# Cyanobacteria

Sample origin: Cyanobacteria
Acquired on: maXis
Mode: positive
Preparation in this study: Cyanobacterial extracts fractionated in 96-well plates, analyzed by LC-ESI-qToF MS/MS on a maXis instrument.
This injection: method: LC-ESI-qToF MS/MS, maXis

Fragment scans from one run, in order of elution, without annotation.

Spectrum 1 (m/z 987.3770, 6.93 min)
(158.9590,9);(188.0495,9);(208.9922,9);(353.1290,9);(389.1092,11);(391.1109,11);(401.0345,10);(415.0517,10);(417.0523,10);(425.0858,13);(438.0138,8);(453.0159,8);(487.0036,43);(488.0117,21);(489.0040,100);(490.0042,21);(491.0027,34);(492.0037,8)

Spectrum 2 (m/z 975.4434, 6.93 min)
(239.0554,16);(447.0653,45);(448.0689,15);(449.0654,22);(477.0765,99);(478.0820,37);(479.0724,53);(480.0799,11);(481.0735,20);(483.0406,48);(484.0433,24);(485.0427,49);(487.0398,23);(513.0556,90);(514.0569,18);(515.0495,100);(516.0536,23);(517.0462,27)

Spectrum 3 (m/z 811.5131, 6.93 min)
(349.1761,100);(350.0781,7);(350.1780,23);(351.1819,14);(355.2951,7);(447.0729,17);(448.0571,9);(449.0653,13);(450.0776,14);(477.0719,7);(479.0771,8);(483.0427,14);(484.0525,11);(485.0384,34);(486.0396,12);(487.0297,11);(606.2235,8);(712.6990,9)

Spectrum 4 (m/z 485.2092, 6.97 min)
(134.0921,11);(143.0264,7);(146.0336,7);(149.0186,7);(171.0268,7);(173.0313,7);(188.0513,16);(191.9775,7);(207.0006,9);(219.0997,11);(268.1282,10);(328.9713,7);(447.0663,100);(448.0678,44);(449.0628,76);(450.0644,39);(451.0556,21);(483.0379,47)

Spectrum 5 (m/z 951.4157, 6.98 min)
(241.0671,7);(447.0664,26);(448.0655,18);(449.0640,60);(450.0656,36);(451.0632,29);(452.0592,13);(453.0557,4);(483.0409,19);(484.0441,8);(485.0402,100);(485.1368,4);(486.0406,33);(487.0378,57);(488.0373,31);(489.0338,11);(490.0367,6);(515.0468,4)

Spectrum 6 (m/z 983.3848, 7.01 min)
(188.0526,13);(226.9499,15);(268.1367,13);(353.1303,18);(389.1080,45);(401.0328,20);(415.0547,47);(416.0575,22);(417.0364,16);(425.0770,17);(486.0497,12);(487.0049,100);(488.0122,35);(489.0053,78);(490.0023,15);(491.0065,18);(524.9742,17);(525.2399,14)

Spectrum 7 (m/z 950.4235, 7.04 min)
(208.9964,2);(219.0927,2);(391.1053,2);(427.0847,3);(447.0668,21);(448.0711,9);(449.0641,28);(450.0668,15);(451.0622,8);(452.0629,2);(483.0419,25);(484.0441,16);(485.0397,100);(486.0428,32);(487.0373,53);(488.0387,16);(489.0333,8);(490.0396,2)

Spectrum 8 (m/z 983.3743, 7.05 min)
(188.0513,14);(311.0036,11);(389.1090,22);(390.1086,10);(401.0333,14);(415.0521,13);(417.0502,16);(425.0801,13);(427.0782,12);(451.0153,12);(487.0062,100);(487.9965,19);(489.0042,77);(490.0095,29);(491.0028,23);(522.9747,17);(524.9655,14);(526.9825,11)

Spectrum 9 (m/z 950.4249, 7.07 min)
(208.9942,3);(377.2947,3);(447.0667,37);(448.0728,21);(449.0637,68);(449.8239,4);(450.0652,17);(451.0605,21);(452.0719,5);(483.0446,31);(484.0479,15);(485.0409,100);(486.0416,28);(487.0389,69);(488.0385,23);(489.0313,10);(490.0279,5);(491.0352,4)

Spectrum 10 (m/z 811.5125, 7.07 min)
(188.0483,16);(241.0680,11);(280.0089,14);(349.1809,53);(389.1013,11);(397.0827,12);(447.0682,70);(448.0709,26);(449.0658,63);(450.0685,13);(451.0616,25);(483.0452,77);(484.0474,37);(485.0406,100);(486.0456,33);(487.0380,40);(503.0107,10);(737.6705,11)

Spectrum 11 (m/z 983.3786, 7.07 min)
(171.0278,12);(202.0731,11);(389.1081,23);(391.1110,12);(400.0211,15);(401.0403,14);(415.0546,32);(425.0950,12);(444.9249,11);(483.0223,12);(487.0060,100);(488.0142,15);(489.0033,88);(490.0049,40);(490.9992,42);(491.9998,11);(522.9751,17);(524.9767,21)

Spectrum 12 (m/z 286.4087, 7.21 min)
(65.9815,30);(111.1172,31);(158.1145,34);(198.9098,31);(220.9332,57);(225.2272,31);(239.9504,29);(245.8866,27);(249.1990,28);(259.0996,33);(268.2935,82);(269.3040,26);(270.0949,45);(271.2047,29);(284.1661,41);(284.2956,31);(284.3289,100)

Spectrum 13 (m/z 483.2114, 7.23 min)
(143.0257,7);(179.0006,4);(188.0531,10);(190.0485,4);(202.0609,9);(206.9928,9);(208.9894,4);(219.0976,4);(333.1203,4);(406.2748,5);(425.0869,5);(447.0661,100);(448.0062,4);(448.0710,23);(449.0672,40);(450.0671,12);(451.0509,10);(481.2748,6)

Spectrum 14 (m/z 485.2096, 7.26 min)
(143.0238,7);(188.0546,10);(219.0139,6);(219.0927,5);(227.8777,5);(260.8898,5);(386.2010,5);(389.1042,7);(389.1906,5);(425.0877,9);(427.0804,6);(427.3087,6);(447.0656,100);(448.0657,40);(449.0642,73);(450.0645,20);(451.0578,12);(483.0412,41)

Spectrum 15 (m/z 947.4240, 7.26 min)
(188.0548,7);(206.9977,4);(219.0985,5);(226.9577,4);(241.0835,5);(447.0646,75);(448.0674,20);(449.0648,59);(450.0674,13);(451.0600,19);(452.0597,4);(483.0419,84);(484.0451,28);(485.0386,100);(486.0419,26);(487.0369,35);(488.0437,8);(489.0401,6)

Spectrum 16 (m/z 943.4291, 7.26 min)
(135.1000,3);(143.0215,4);(177.1968,3);(188.0519,5);(206.9915,4);(391.1052,3);(426.0878,4);(447.0676,100);(448.0670,20);(449.0636,51);(450.0637,11);(451.0632,9);(483.0456,61);(484.0448,17);(485.0410,63);(486.0424,26);(487.0334,15);(489.0314,4)

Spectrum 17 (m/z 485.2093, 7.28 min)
(134.0978,7);(181.0028,8);(188.0502,18);(206.9945,17);(272.9534,7);(314.9492,7);(340.1182,7);(350.7883,8);(425.0853,14);(426.0830,8);(447.0659,80);(448.0688,38);(449.0638,100);(450.0704,33);(451.0609,39);(452.0639,9);(482.2920,7);(483.0434,70)

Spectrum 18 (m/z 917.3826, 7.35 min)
(220.0815,5);(241.0768,100);(242.0782,12);(250.9445,6);(354.9011,5);(397.0726,20);(398.0811,7);(433.0510,16);(435.0464,14);(469.0294,86);(470.0249,18);(471.0241,85);(472.0269,17);(473.0197,33);(474.0195,13);(491.4554,6);(597.3873,6);(713.8518,6)

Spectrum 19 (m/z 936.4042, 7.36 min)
(241.0764,59);(242.0792,16);(447.0661,17);(448.0583,33);(449.0655,58);(450.0686,16);(451.0681,17);(469.0276,22);(470.0321,17);(471.0273,100);(472.0195,26);(473.0233,51);(475.0214,16);(483.0432,28);(484.0500,18);(485.0400,46);(487.0405,28);(488.0374,14)

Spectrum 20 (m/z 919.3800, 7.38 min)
(226.9623,14);(241.0761,99);(242.0832,29);(243.0766,13);(244.0766,12);(250.1577,12);(288.9184,14);(295.1211,15);(353.3651,18);(374.9355,12);(433.0427,13);(469.0258,51);(471.0255,100);(472.0245,28);(473.0233,40);(474.0187,37);(474.9423,13);(833.8679,14)

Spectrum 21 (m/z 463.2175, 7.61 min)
(118.9646,10);(134.0950,26);(178.9972,14);(189.0555,15);(206.9921,10);(208.9937,14);(219.0941,100);(220.0959,15);(221.0900,11);(242.9738,31);(244.9678,26);(246.9664,24);(248.1424,10);(408.0268,12);(460.2970,14);(461.0551,15);(461.2797,14);(461.3477,12)

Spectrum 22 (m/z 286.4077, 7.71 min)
(123.1176,37);(148.9581,35);(172.0802,37);(189.1211,43);(199.1883,51);(201.9049,38);(203.0375,40);(220.9328,38);(246.1682,40);(247.9323,100);(262.8971,38);(266.1692,38);(267.1961,36);(269.2036,40);(279.0045,43);(284.1971,38);(284.2866,44);(284.3360,60)

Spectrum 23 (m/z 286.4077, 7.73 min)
(121.1031,35);(135.0401,35);(146.1250,53);(163.1435,36);(164.9582,35);(170.0783,33);(173.1413,47);(174.0957,37);(220.9319,92);(226.1093,37);(242.1040,36);(246.9396,41);(252.2557,41);(255.9799,35);(268.2958,100);(269.0529,36);(284.2893,93);(284.3281,60)

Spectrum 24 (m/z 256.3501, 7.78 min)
(123.1178,100);(128.0707,67);(144.1406,67);(154.9807,76);(161.1322,64);(178.9905,86);(197.1047,62);(201.1680,76);(204.1140,66);(213.9209,69);(214.0112,74);(224.9328,71);(235.0877,78);(249.0810,64);(252.7310,81)

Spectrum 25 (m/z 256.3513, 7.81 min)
(144.0690,75);(165.1532,77);(170.9547,80);(170.9886,79);(172.1772,84);(186.9250,73);(193.1603,82);(197.1131,86);(197.1326,68);(200.1983,98);(201.1680,89);(204.9622,84);(208.1367,70);(214.1131,100);(221.8456,93);(238.2624,84);(240.1367,68);(242.1607,93)

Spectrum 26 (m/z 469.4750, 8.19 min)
(124.9923,61);(137.0780,74);(148.1089,55);(241.0787,75);(262.9222,63);(282.9097,65);(288.9564,58);(309.8538,64);(367.1817,55);(408.8661,75);(429.6984,65);(460.9662,63);(466.5191,99);(466.7736,72);(467.3128,57);(467.3929,59);(467.5427,100);(467.8095,88)

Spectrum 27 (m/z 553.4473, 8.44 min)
(188.0544,83);(208.9897,46);(219.0972,47);(242.9814,60);(261.1158,51);(266.0847,49);(331.1845,46);(350.8993,51);(400.9348,46);(406.3721,52);(419.1840,70);(451.1000,51);(458.2838,50);(472.1080,47);(493.0945,46);(550.6236,60);(551.3628,100);(551.4050,63)

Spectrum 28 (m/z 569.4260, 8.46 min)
(158.9629,79);(210.1156,61);(226.9521,100);(243.0026,64);(259.0837,43);(288.9144,47);(294.9371,48);(325.2893,57);(326.7301,48);(362.9240,45);(387.2895,63);(414.9647,63);(426.9968,58);(455.1741,49);(489.2610,50);(525.3307,44);(544.3552,50);(566.3951,43)

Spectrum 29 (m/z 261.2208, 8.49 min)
(129.0176,50);(134.9752,56);(143.8843,56);(149.0718,54);(152.9575,66);(188.9536,54);(190.9804,60);(197.1203,74);(208.1354,70);(213.1201,71);(215.1526,61);(221.9421,67);(250.1642,61);(257.0726,63);(259.0770,100);(259.1507,54);(259.1891,63);(259.2781,69)

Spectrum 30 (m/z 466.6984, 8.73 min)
(156.1005,66);(156.9868,50);(172.0262,47);(223.0864,51);(226.0506,44);(226.9631,47);(242.0277,49);(246.9625,100);(260.0659,45);(262.9202,44);(278.1846,47);(330.9314,46);(367.2552,47);(371.1399,53);(386.2103,46);(425.9660,45);(431.8055,47);(464.2625,44)

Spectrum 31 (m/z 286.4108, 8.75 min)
(108.8855,35);(121.0935,33);(176.1010,27);(199.1416,27);(217.8746,31);(220.9344,100);(220.9637,32);(224.9064,27);(235.1522,31);(242.2448,27);(243.1469,28);(243.2276,50);(268.2939,31);(269.3065,37);(272.3381,30);(278.0457,30);(284.2950,34);(284.3330,37)

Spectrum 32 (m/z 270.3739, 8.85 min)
(118.1378,66);(137.9684,71);(143.0776,66);(149.1024,100);(171.0280,84);(182.1677,64);(182.9528,60);(185.1286,71);(195.9473,66);(199.1357,76);(221.1172,78);(225.9099,62);(230.1619,62);(230.2133,71);(247.2221,81);(251.1675,62);(251.2041,88);(253.1900,60)

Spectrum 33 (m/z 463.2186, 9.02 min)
(171.0171,67);(179.0037,55);(182.9496,51);(219.0900,97);(226.9394,51);(266.2566,64);(317.6862,58);(339.0926,77);(351.2293,56);(353.3022,54);(357.2480,58);(367.2808,54);(406.1583,49);(424.7459,56);(441.3130,72);(460.2902,97);(461.0382,100);(461.2926,62)

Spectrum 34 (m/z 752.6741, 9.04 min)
(146.9110,7);(226.9476,13);(270.9856,8);(272.9382,8);(285.2410,7);(307.1906,7);(314.1174,8);(442.8777,9);(467.8396,7);(477.3262,8);(498.3426,8);(509.5191,7);(655.3279,8);(693.3361,12);(709.3793,100);(710.3802,50);(711.3788,32);(712.3842,18)

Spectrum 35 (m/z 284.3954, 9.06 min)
(102.0881,44);(110.9714,67);(113.1283,52);(136.0590,72);(139.9878,59);(149.1311,44);(150.1193,72);(195.0647,47);(199.1660,54);(200.8743,54);(203.1284,67);(204.9846,57);(217.0842,67);(225.2218,56);(231.7671,57);(253.9275,65);(268.2971,100);(282.2810,56)

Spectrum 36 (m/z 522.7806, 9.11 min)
(99.0825,97);(140.1502,77);(141.9558,60);(155.0302,69);(177.1633,85);(184.8979,77);(185.0630,83);(213.1759,68);(235.1571,68);(251.1035,65);(270.3098,69);(298.3370,62);(393.2524,62);(466.8713,72);(475.2587,62);(499.0133,100);(505.1129,63);(521.2111,68)

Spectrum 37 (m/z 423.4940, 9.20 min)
(148.9443,51);(215.0234,46);(216.9116,46);(226.9548,41);(253.1896,46);(273.1787,41);(288.9228,100);(290.9733,44);(347.1729,40);(350.2310,57);(355.2653,43);(358.2986,41);(373.2970,54);(378.8655,42);(379.7879,54);(404.8245,43);(407.8852,58);(421.2372,98)

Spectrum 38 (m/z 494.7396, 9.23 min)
(102.0603,31);(158.9652,23);(184.8877,25);(220.9358,38);(222.9348,27);(226.9508,100);(233.7898,21);(242.2753,30);(268.2971,23);(279.1114,22);(288.9182,26);(314.8418,24);(358.4347,22);(447.1692,24);(451.8988,26);(457.1339,28);(467.3590,26);(489.7326,22)

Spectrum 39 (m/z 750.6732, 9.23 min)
(95.0891,6);(135.1176,7);(164.0354,8);(174.9381,7);(184.0715,6);(214.1133,7);(235.0603,8);(251.2337,7);(353.9131,6);(498.3117,11);(510.4868,8);(693.3519,9);(709.3807,100);(709.8166,7);(710.3869,54);(711.3794,43);(712.3762,13);(713.4529,7)

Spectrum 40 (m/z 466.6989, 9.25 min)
(165.0979,56);(187.1450,70);(243.2899,60);(246.9631,100);(259.1240,67);(284.8999,62);(330.9141,55);(349.2946,56);(353.2674,62);(354.2361,55);(388.7731,64);(406.1766,58);(447.3598,55);(463.2712,63);(464.2423,67);(464.3238,62);(464.7956,59);(465.0101,70)

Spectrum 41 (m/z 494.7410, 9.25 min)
(143.1137,100);(242.2450,57);(242.2907,58);(270.3145,68);(271.3214,75);(287.2053,52);(316.1221,70);(351.1828,62);(378.8593,65);(381.2917,71);(385.2387,68);(395.3136,96);(415.8628,55);(427.1548,59);(448.3916,86);(456.8885,93);(463.8608,58);(492.2031,54)

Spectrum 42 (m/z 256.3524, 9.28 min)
(95.0854,68);(105.0677,63);(114.9245,63);(145.1251,62);(147.1168,71);(152.0475,54);(165.1668,100);(199.1501,65);(200.8217,69);(216.2037,57);(238.2570,69);(249.2040,65);(254.0334,74)

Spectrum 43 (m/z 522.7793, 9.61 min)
(104.9926,80);(171.8183,77);(184.8914,82);(214.1581,100);(227.9525,68);(236.2376,71);(238.8814,68);(241.9081,73);(271.3166,68);(320.8727,100);(357.2207,79);(393.7137,73);(457.2511,73);(510.7232,73);(519.3307,70);(520.3906,80);(520.4695,77);(520.5809,75)

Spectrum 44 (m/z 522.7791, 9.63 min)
(133.0998,34);(142.9358,35);(158.9638,37);(180.0932,36);(222.1110,34);(251.2416,37);(270.3168,100);(272.1884,35);(288.2595,33);(288.9141,38);(296.1031,39);(305.1877,38);(322.8528,33);(329.0067,33);(348.1811,34);(442.2873,39);(479.3675,35);(481.2690,42)

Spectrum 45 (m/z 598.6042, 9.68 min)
(158.9599,39);(226.9501,100);(302.7214,20);(362.9211,29);(371.0889,27);(428.2927,20);(461.2596,20);(467.8358,20);(498.9299,26);(530.4238,20);(551.0377,28);(562.3953,22);(569.7860,23);(586.4553,26);(595.3827,22);(595.9017,26);(596.4277,60);(596.9348,36)

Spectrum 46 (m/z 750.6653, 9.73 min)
(158.9623,5);(226.9489,5);(430.9112,4);(461.0636,4);(505.1911,4);(634.9346,3);(642.1504,3);(654.3098,4);(693.3459,5);(694.3292,3);(708.3344,4);(709.3810,100);(710.2847,4);(710.3860,51);(711.3803,41);(712.3845,25);(713.3888,9);(747.8524,5)

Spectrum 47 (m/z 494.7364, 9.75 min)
(226.9496,100);(242.2776,58);(243.2884,29);(288.8993,28);(288.9273,59);(304.7925,31);(338.7193,31);(342.0565,28);(349.2151,27);(351.2336,27);(362.9214,43);(402.2864,29);(408.2875,26);(430.9085,35);(433.4527,31);(437.2351,31);(437.3350,27);(492.3211,32)

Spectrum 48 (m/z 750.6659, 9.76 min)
(124.9970,5);(158.9619,5);(242.9757,5);(251.0973,6);(364.1799,6);(463.5511,5);(576.4989,8);(685.4520,5);(693.3351,6);(694.3427,7);(709.3811,100);(710.3824,45);(711.3815,66);(712.3795,32);(713.3832,7);(747.3333,5);(747.4935,5);(748.8470,7)

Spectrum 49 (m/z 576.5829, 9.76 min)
(184.8922,74);(215.0802,67);(221.8063,68);(238.9132,66);(262.9000,100);(276.1464,73);(306.8946,58);(362.9288,74);(374.3051,62);(442.8496,56);(443.9810,56);(475.9505,59);(507.4388,58);(528.3507,67);(565.3876,67);(573.3361,63);(573.3991,77);(574.4755,71)

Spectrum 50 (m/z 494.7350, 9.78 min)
(158.9636,27);(199.1408,23);(226.9512,100);(226.9786,21);(242.2829,32);(243.2797,19);(255.1567,21);(278.8853,19);(288.9236,19);(315.2128,19);(430.9088,24);(447.2333,22);(453.3181,21);(460.3615,22);(491.8499,19);(492.5487,17)

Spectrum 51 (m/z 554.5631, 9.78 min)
(135.0498,83);(181.0917,83);(188.0392,73);(240.1426,66);(261.1322,97);(284.8218,66);(287.1708,86);(358.2656,90);(384.3087,73);(413.2856,70);(424.8873,93);(508.0812,100);(544.3665,71);(546.1089,92);(551.8557,68);(551.9016,80);(552.5833,71);(552.9054,76)

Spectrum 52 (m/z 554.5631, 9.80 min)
(136.0576,53);(226.9528,71);(243.1772,56);(302.2139,56);(397.1511,50);(515.3149,44);(521.8767,48);(543.3784,45);(543.8890,100);(545.8950,47);(551.1755,60);(551.3557,90);(551.6385,62);(551.8923,85);(552.3618,58);(552.3895,75);(552.5925,48);(552.8405,49)

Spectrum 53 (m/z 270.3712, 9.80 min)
(90.9828,70);(157.0880,44);(177.9216,67);(190.0036,100);(201.0606,74);(201.9758,76);(211.9780,65);(223.2138,87);(231.8553,80);(234.0665,89);(251.1957,74);(252.2723,65);(255.1885,78)

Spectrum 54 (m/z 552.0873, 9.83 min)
(56.0672,51);(171.1522,65);(172.1194,59);(173.1547,70);(185.1360,86);(192.0690,74);(243.1460,100);(257.1502,54);(273.1622,57);(392.6703,77);(407.1429,67);(445.2782,51);(481.2654,68);(484.0516,51);(511.3514,67);(533.3582,54);(549.3591,59);(550.3717,57)

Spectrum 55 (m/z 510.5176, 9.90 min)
(133.0893,14);(161.0920,15);(188.0970,14);(226.9509,47);(254.1443,18);(263.2563,14);(306.8910,21);(308.8896,19);(342.9641,18);(440.8188,17);(442.8684,15);(477.3560,15);(481.2652,16);(499.3629,19);(507.8048,19);(508.3092,14);(508.5806,100);(510.5192,22)

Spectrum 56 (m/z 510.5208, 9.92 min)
(180.0199,13);(203.1319,11);(232.8054,15);(254.1413,12);(279.1320,11);(296.7668,13);(303.7701,15);(308.8864,18);(349.2876,15);(382.2878,12);(402.2965,16);(500.8600,13);(507.3018,29);(507.3401,22);(507.8197,13);(508.5358,17);(508.5820,100);(508.8867,14)

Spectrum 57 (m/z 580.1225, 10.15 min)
(158.9613,52);(188.0495,60);(226.9480,52);(301.1389,55);(308.8853,51);(318.8800,60);(353.2326,52);(362.9364,52);(373.1598,70);(383.1551,62);(442.8717,100);(484.8326,53);(547.3526,68);(572.9055,64);(577.2815,55);(577.3531,52);(577.3998,75);(577.8558,56)

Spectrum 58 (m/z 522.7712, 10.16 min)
(158.9663,55);(203.1392,41);(204.9870,38);(225.0455,37);(226.9481,56);(270.3159,100);(271.3225,41);(282.3284,43);(320.8694,71);(388.8466,43);(404.7621,39);(442.1438,40);(456.8378,57);(474.7940,46);(503.2539,39);(508.5085,40);(515.0495,40);(520.5831,71)

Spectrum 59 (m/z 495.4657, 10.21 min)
(226.9496,100);(236.8494,14);(240.2734,13);(243.2902,14);(263.9258,14);(272.3226,14);(288.9218,18);(316.1584,15);(362.9284,38);(409.4333,14);(414.2614,13);(421.2875,14);(430.9125,14);(439.5383,16);(492.6958,17);(493.2919,18);(493.3371,14);(493.5535,18)

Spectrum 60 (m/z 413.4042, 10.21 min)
(109.0638,15);(188.1548,14);(216.9214,13);(274.1515,17);(281.9457,13);(301.1370,41);(302.2986,16);(325.2383,16);(343.1199,14);(352.2849,13);(371.1585,56);(372.1742,13);(389.1907,14);(410.4731,100);(410.9648,13);(411.3603,13);(411.4723,36)

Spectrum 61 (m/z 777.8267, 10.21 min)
(185.1155,65);(226.9542,59);(231.9171,61);(242.9241,68);(247.2419,64);(283.1734,86);(300.9818,70);(313.2743,64);(386.2480,59);(389.3202,64);(389.8544,57);(437.1718,62);(497.4423,81);(572.2831,62);(590.1339,57);(734.5070,75);(751.7082,68);(775.5397,100)

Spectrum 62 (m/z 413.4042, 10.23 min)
(109.0595,16);(109.0969,14);(209.0341,14);(243.2839,15);(268.2493,14);(270.1855,14);(280.9974,21);(301.1375,32);(302.1684,19);(308.1878,25);(344.1333,15);(371.1557,28);(373.1772,16);(373.3150,17);(375.3170,14);(410.4687,100);(411.3037,17);(411.4731,53)

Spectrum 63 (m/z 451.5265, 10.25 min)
(133.9893,46);(159.1191,53);(188.0519,40);(219.0906,36);(226.9627,43);(271.2214,46);(350.9728,41);(371.1667,35);(383.0375,40);(385.2372,41);(403.2215,48);(413.2693,100);(413.3463,41);(414.2708,55);(418.3047,37);(431.6656,44);(434.4691,37);(435.3157,41)

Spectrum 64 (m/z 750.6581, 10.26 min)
(184.8889,5);(226.9490,7);(237.0433,6);(313.2790,5);(410.4906,4);(413.2635,8);(426.8706,4);(428.7145,5);(462.0751,4);(577.5148,5);(693.3528,6);(709.3825,100);(710.3831,48);(711.3808,38);(711.4739,5);(712.3829,20);(713.3864,6);(746.8466,4)

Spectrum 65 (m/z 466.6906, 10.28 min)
(134.0956,53);(145.0130,58);(208.9951,53);(223.0974,53);(226.2501,49);(242.2845,84);(265.9529,100);(265.9874,59);(294.9414,63);(330.8845,57);(343.1956,52);(400.7964,58);(419.7556,52);(422.6839,52);(434.3040,60);(449.7710,51);(463.3144,52);(463.7824,51)

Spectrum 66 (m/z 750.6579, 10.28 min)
(184.0748,4);(226.9483,7);(241.0823,4);(289.1331,4);(301.1561,4);(306.9124,5);(344.3246,5);(575.5121,5);(578.4822,4);(639.3027,5);(653.3149,5);(693.3528,14);(695.3590,6);(709.3817,100);(710.3854,33);(711.3839,41);(712.3821,18);(713.3812,5)

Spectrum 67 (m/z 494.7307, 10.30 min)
(156.9926,15);(158.9615,22);(162.8991,22);(173.8958,15);(174.8707,15);(226.9522,100);(240.2690,16);(242.2867,24);(274.7988,16);(302.0854,13);(302.9887,15);(360.3289,14);(362.9292,48);(363.8121,15);(373.3092,14);(430.9187,30);(464.2380,14);(492.5503,25)

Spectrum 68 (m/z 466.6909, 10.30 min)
(121.1156,74);(184.8943,61);(214.2475,59);(246.9739,65);(252.8882,59);(262.9322,100);(278.7184,68);(329.1019,65);(334.8159,93);(350.1272,71);(399.9835,62);(401.1624,62);(412.6950,59);(450.2643,61);(463.3038,97);(463.3423,61);(463.7985,78);(464.2845,65)

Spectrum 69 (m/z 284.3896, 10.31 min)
(57.0706,54);(95.0794,57);(97.0611,62);(97.0964,68);(196.8941,54);(200.9750,68);(218.0786,52);(231.8666,52);(231.9060,55);(242.2340,64);(243.8783,64);(266.2773,91);(268.2995,59);(282.1274,52);(282.2833,100)

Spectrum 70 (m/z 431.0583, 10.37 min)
(48.0652,5);(93.9858,5);(156.0484,6);(158.9630,15);(182.9020,5);(199.1558,5);(214.0644,6);(226.8748,5);(226.9498,100);(227.9461,9);(283.1064,6);(294.9314,6);(320.8594,9);(356.1687,5);(362.9295,7);(416.2461,6);(428.2877,6);(429.3139,15)

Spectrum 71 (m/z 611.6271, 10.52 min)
(123.9441,30);(161.0556,25);(200.9539,33);(226.9525,48);(264.2119,24);(272.1928,30);(272.6954,28);(335.2352,30);(336.9256,25);(385.1716,26);(404.9217,27);(444.8637,27);(474.9444,30);(501.7552,31);(505.7078,26);(608.5421,38);(609.4014,30);(609.4545,100)

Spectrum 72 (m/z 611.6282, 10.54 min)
(124.0880,36);(136.1263,29);(175.1341,29);(226.9497,100);(301.2214,49);(301.7155,35);(331.2426,31);(336.9239,41);(337.8524,29);(355.3185,28);(430.2923,31);(430.9202,46);(467.2960,32);(578.3715,32);(590.3929,34);(608.9470,55);(609.1846,30);(609.4329,41)

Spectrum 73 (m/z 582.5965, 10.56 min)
(158.9636,67);(184.8917,60);(226.9520,100);(242.9260,56);(246.8584,67);(254.2795,68);(262.8790,56);(282.3181,61);(301.7260,79);(311.9334,70);(349.1191,61);(371.1671,62);(378.9169,67);(413.3140,57);(447.9082,78);(515.2614,62);(516.8029,74);(557.9949,72)

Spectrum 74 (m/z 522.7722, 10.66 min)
(251.0116,33);(252.8924,37);(270.3163,100);(302.3132,34);(302.6974,32);(309.1118,34);(311.2918,36);(320.8660,45);(321.8745,33);(322.8714,55);(388.8555,89);(390.9446,33);(430.9047,35);(453.0845,35);(455.2176,39);(480.5117,48);(520.4922,39);(520.5795,70)
